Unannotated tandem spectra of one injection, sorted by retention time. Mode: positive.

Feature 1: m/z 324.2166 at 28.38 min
<mz_values>306.2796 279.1716 307.2859 240.2658 268.3384 254.2317 289.3487 288.3269 184.2229 282.3005</mz_values>
<intensity_values>100 52 32 14 10 10 8 7 5 5</intensity_values>

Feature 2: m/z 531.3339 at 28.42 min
<mz_values>513.4625 203.0851 473.5669 512.5308 485.3588 495.5225 329.2966 471.3914 514.1898 390.3289</mz_values>
<intensity_values>100 25 15 9 8 8 8 8 7 7</intensity_values>

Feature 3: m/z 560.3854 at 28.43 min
<mz_values>501.2910 417.2179 104.1069 473.2874 184.0726 541.4556 121.1015 102.1282 171.7948 497.2900</mz_values>
<intensity_values>100 90 70 53 51 50 35 34 31 31</intensity_values>

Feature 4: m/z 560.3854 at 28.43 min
<mz_values>542.5393 473.4504 541.5914 543.4708 502.4732 524.6201 523.6437 525.5841 497.4335 500.5505</mz_values>
<intensity_values>100 40 35 30 17 17 16 12 12 11</intensity_values>

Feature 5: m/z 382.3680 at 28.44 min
<mz_values>364.4283 365.4405 347.3998 323.3996 327.2237 337.4095 346.2538</mz_values>
<intensity_values>100 84 22 9 7 6 5</intensity_values>

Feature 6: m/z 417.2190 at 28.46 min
<mz_values>361.2167 363.2455 375.2311 399.3694 362.1888 319.2632 305.1322</mz_values>
<intensity_values>100 13 9 8 7 6 4</intensity_values>

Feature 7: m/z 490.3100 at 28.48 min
<mz_values>472.3843 473.3302 432.3770 481.5770 445.4922 434.3561 430.4583 416.3823 433.5012 455.4265</mz_values>
<intensity_values>100 38 13 8 7 7 7 6 5 5</intensity_values>

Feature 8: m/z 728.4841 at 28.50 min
<mz_values>184.0942 669.5530 710.6401 545.5460</mz_values>
<intensity_values>100 15 11 5</intensity_values>

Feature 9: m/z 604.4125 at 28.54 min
<mz_values>132.0904 586.5947 587.5314 546.4232 517.5362 499.5210 585.7309 541.6432 348.3882 463.4714</mz_values>
<intensity_values>100 34 19 14 10 8 6 5 5 4</intensity_values>

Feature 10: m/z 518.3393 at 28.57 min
<mz_values>417.2188 473.2807 361.1561 459.2478</mz_values>
<intensity_values>100 43 19 4</intensity_values>

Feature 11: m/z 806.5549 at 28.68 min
<mz_values>772.6918 788.6630 706.6062 184.0533 771.7035 650.5538 688.5427 718.6090 747.6667 621.7030</mz_values>
<intensity_values>100 81 66 47 31 16 14 10 7 6</intensity_values>

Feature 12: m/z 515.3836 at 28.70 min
<mz_values>497.5103 498.5113 459.4130 457.5078 455.2131 470.4107 479.5423 452.5177 389.4527 483.5270</mz_values>
<intensity_values>100 28 23 17 15 10 10 8 8 7</intensity_values>

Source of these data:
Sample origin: Mus musculus; MERS coronavirus
Mass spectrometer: LTQ Orbitrap Velos
Study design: Lipidomics of lungs from hDPP4 transgenic mice infected with mouse-adapted icMERS-CoV at two doses, compared with mock-infected controls, sampled on days 2, 4 and 7. The study is part of a multi-omics compendium of host responses to viral infection.
Sample: material: lung; dose: 5x10^6 pfu; time: day 4; method: lipidomics LC-MS/MS positive mode, LTQ Orbitrap Velos, HSS T3; strain: C57BL/6J-hDPP4; treatment: icMERS-CoV MA1 infection, 5x10^6 pfu
Title: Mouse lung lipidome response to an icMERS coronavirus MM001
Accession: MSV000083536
